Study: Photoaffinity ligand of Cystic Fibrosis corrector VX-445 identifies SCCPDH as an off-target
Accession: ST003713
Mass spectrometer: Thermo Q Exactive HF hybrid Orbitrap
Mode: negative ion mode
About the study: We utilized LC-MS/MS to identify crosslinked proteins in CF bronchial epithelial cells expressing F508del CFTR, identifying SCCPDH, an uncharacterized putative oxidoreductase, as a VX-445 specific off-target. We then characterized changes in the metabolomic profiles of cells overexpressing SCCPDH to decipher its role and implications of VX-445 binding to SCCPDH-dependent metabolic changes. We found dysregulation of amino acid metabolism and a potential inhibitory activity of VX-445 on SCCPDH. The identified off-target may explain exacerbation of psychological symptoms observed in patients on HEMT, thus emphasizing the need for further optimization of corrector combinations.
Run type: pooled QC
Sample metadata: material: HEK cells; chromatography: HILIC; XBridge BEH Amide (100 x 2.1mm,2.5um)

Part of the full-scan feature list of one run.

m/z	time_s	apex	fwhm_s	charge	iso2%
213.1483	241	2.0e5	16	-	-
94.9950	241	9.5e4	19	-	-
323.0138	241	8.1e4	21	-	-
214.0331	241	6.6e4	5	-	-
107.0246	241	5.3e4	19	-	-
337.0295	241	4.2e4	20	-	-
258.0597	241	4.1e4	6	-	-
159.0068	241	3.3e4	18	-	-
255.0262	241	3.3e4	18	-	-
128.9963	242	4.1e4	22	-	-
286.9965	242	3.8e4	22	-	-
162.9978	242	3.6e4	17	-	-
134.8644	242	2.3e5	18	-	-
139.9839	242	1.7e5	13	-	-
92.9957	243	1.4e5	22	-	-
176.9975	243	5.7e4	20	-	-
387.0266	243	4.9e4	21	-	-
160.8414	244	6.1e4	8	-	-
162.8385	244	5.9e4	8	-	-
106.0405	245	7.4e4	2	-	-
116.9278	245	9.2e4	105	-	-
146.9653	245	5.6e4	5	-	-
475.0228	246	3.1e4	10	-	-
165.0763	246	4.6e4	5	-	-
407.0367	248	6.5e4	9	-	-
334.0576	249	1.1e5	8	-	-
361.0937	249	5.6e4	8	-	-
418.9960	249	4.2e4	26	-	-
339.0491	249	2.2e5	9	-	-
383.0755	249	3.7e4	8	-	-
633.1014	249	5.1e4	7	-	-
189.0401	250	7.5e4	5	-	-
565.1133	250	1.7e5	7	-	-
416.9910	251	3.3e4	8	-	-
544.1347	251	8.0e4	7	1	-
385.0549	251	4.6e4	7	-	-
106.0407	252	1.1e5	1	-	-
566.1167	252	4.2e4	7	-	-
815.2024	252	4.1e4	6	1	-
837.1844	252	3.2e4	6	1	-
432.1307	253	4.6e4	3	1	-
189.8576	254	3.4e4	2	-	-
187.8606	254	5.6e4	1	-	-
317.8302	254	4.3e4	2	-	-
433.9003	254	3.9e4	1	-	-
315.8334	255	6.8e4	1	-	-
601.0903	255	5.6e4	4	-	-
431.9035	255	4.3e4	1	-	-
623.0728	255	4.2e4	2	-	-
166.8326	255	3.4e4	2	-	-
329.0203	255	9.3e4	5	-	-
197.7965	255	4.0e4	1	-	-
160.0609	255	1.9e5	7	1	-
215.8682	256	7.5e4	4	-	-
213.8889	256	9.2e4	4	-	-
195.7999	256	8.7e4	7	-	-
215.8859	256	6.2e4	3	-	-
106.0406	256	5.8e4	2	-	-
217.8653	256	4.4e4	4	-	-
181.8370	257	1.8e5	3	-	-
165.8432	257	3.3e4	2	-	-
179.8399	257	2.2e5	3	-	-
209.8334	257	2.0e5	3	-	-
163.8463	257	7.2e4	3	-	-
161.8492	257	6.8e4	3	-	-
223.8999	257	4.8e4	17	-	-
129.8666	257	4.3e4	3	-	-
168.0773	257	4.3e4	4	-	-
183.8340	257	5.8e4	4	-	-
203.8438	257	4.2e4	4	-	-
123.8771	257	4.0e4	2	-	-
578.1106	257	3.2e4	2	-	-
270.0648	258	2.2e5	10	-	-
116.0032	258	1.1e5	5	-	-
199.0352	258	4.2e4	7	-	-
199.7936	258	4.1e4	3	-	-
123.9013	258	3.1e4	8	-	-
118.0003	258	6.7e4	5	-	-
150.8860	258	4.1e4	5	-	-
267.0737	258	2.0e5	13	-	-
297.0652	258	4.1e4	4	-	-
197.7967	259	1.1e5	8	-	-
306.0415	259	1.1e5	4	-	-
449.0057	259	3.9e4	7	-	-
428.9998	259	3.1e4	2	-	-
303.0502	259	8.2e4	5	-	-
162.8471	259	4.0e4	2	-	-
152.8830	259	3.6e4	5	-	-
139.0186	259	1.8e5	6	-	-
197.0381	259	4.1e4	3	-	-
130.8885	260	3.2e4	3	-	-
195.8207	260	8.3e4	7	-	-
195.8227	260	7.6e4	3	-	-
201.0400	260	6.0e4	3	-	-
200.8050	260	2.1e5	18	-	-
150.0414	260	6.8e4	11	-	-
176.8362	260	5.6e4	3	-	-
440.9986	260	3.2e4	4	-	-
195.8613	261	3.3e4	10	-	-
351.1021	261	1.3e5	7	-	-
